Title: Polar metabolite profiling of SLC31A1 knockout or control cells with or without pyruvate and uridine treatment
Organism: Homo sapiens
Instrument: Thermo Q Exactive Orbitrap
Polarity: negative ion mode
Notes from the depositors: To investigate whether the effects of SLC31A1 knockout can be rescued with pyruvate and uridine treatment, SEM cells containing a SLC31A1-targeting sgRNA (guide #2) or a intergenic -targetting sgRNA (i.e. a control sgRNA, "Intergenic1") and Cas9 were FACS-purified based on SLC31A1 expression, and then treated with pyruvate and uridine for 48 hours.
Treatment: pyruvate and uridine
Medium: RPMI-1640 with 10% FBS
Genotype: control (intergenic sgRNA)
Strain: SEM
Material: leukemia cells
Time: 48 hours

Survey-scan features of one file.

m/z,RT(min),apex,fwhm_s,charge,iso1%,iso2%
488.782,18.41,3.8e5,23,1,7,25
285.875,18.41,7.7e4,19,-,-,-
161.958,18.41,3.6e5,26,-,-,-
676.697,18.41,1.5e5,21,1,32,30
97.984,18.41,1.1e5,27,-,-,-
652.734,18.41,8.6e4,10,-,-,-
464.764,18.43,2.5e5,19,1,7,-
440.803,18.43,1.3e5,21,-,-,-
493.785,18.43,8.0e4,20,1,37,-
95.986,18.44,1.6e6,29,-,-,-
328.850,18.44,2.8e5,20,-,-,-
570.729,18.44,1.8e5,20,-,-,-
180.952,18.44,1.6e5,23,-,-,-
782.662,18.44,1.4e5,24,-,-,-
302.891,18.44,1.2e5,24,-,-,-
610.724,18.44,9.8e4,23,-,-,-
904.600,18.44,8.0e4,21,-,-,-
342.826,18.46,8.5e5,17,-,-,-
276.854,18.46,7.4e5,17,-,-,-
382.818,18.46,6.6e5,18,1,4,23
448.790,18.46,6.5e5,21,-,-,-
262.878,18.46,3.9e5,20,-,-,-
344.824,18.46,1.8e5,16,-,-,-
504.756,18.46,1.7e5,19,-,-,-
139.976,18.46,1.4e6,8,-,-,-
236.861,18.46,6.9e5,17,-,-,-
198.905,18.46,5.1e5,20,-,-,-
154.916,18.46,3.9e5,20,-,-,-
358.800,18.46,1.9e5,15,-,-,-
450.788,18.46,1.4e5,18,-,-,-
798.635,18.46,1.1e5,20,-,-,-
74.968,18.46,1.1e5,23,-,-,-
304.870,18.46,1.0e5,17,-,-,-
320.844,18.46,1.0e5,14,-,-,-
692.670,18.46,8.9e4,19,-,-,-
379.834,18.46,8.5e4,26,1,39,-
607.737,18.46,7.5e4,14,1,57,-
160.950,18.49,1.1e6,26,-,-,-
398.792,18.49,2.1e5,17,-,-,-
119.002,18.49,1.8e5,29,-,-,-
238.859,18.49,1.5e5,15,-,-,-
200.942,18.49,1.4e5,30,-,-,-
141.974,18.49,1.2e5,24,-,-,-
586.703,18.49,8.6e4,17,-,-,-
72.970,18.51,1.0e6,27,-,-,-
194.908,18.51,4.1e5,21,-,-,-
278.852,18.51,1.4e5,17,-,-,-
466.762,18.51,8.4e4,14,-,-,-
721.691,18.54,7.5e4,23,-,-,-
118.958,18.57,2.7e5,29,-,-,-
127.004,18.59,3.0e5,26,-,-,-
112.988,18.59,1.2e5,55,-,-,-
91.022,18.69,3.0e5,612,-,-,-
80.012,18.72,6.3e5,25,-,-,-
363.860,18.76,1.2e5,33,-,-,-
80.965,18.82,6.4e5,23,-,-,-
111.009,18.90,4.5e5,112,-,-,-
562.801,18.90,1.3e5,32,-,-,-
750.714,18.90,1.1e5,29,-,-,-
127.004,18.92,3.1e5,33,-,-,-
628.774,18.92,1.8e5,26,-,-,-
355.873,18.92,1.7e5,26,-,-,-
506.832,18.92,1.1e5,25,1,11,-
856.680,18.92,1.1e5,30,-,-,-
383.857,18.94,9.5e4,31,-,-,-
440.861,18.95,1.9e5,29,1,5,-
408.855,18.95,1.8e5,25,-,-,-
375.869,18.95,1.4e5,25,-,-,-
734.738,18.95,9.4e4,25,-,-,-
840.707,18.95,8.9e4,25,-,-,-
612.800,18.95,7.5e4,20,-,-,-
400.868,18.97,4.2e5,30,-,-,-
367.883,18.97,8.2e4,23,-,-,-
347.886,19.00,9.1e4,23,-,-,-
112.988,19.08,1.0e5,12,-,-,-
112.988,19.29,1.0e5,14,-,-,-
80.965,19.31,6.1e5,20,-,-,-
99.009,19.45,4.0e5,16,-,-,-
145.014,19.52,3.9e5,58,-,-,-
127.004,19.52,3.3e5,23,-,-,-
112.988,19.52,7.9e4,5,-,-,-
89.024,19.60,4.5e5,30,-,-,-
80.965,19.71,5.9e5,8,-,-,-
99.009,19.71,4.2e5,13,-,-,-
145.014,19.76,3.7e5,17,-,-,-
112.988,19.76,1.1e5,11,-,-,-
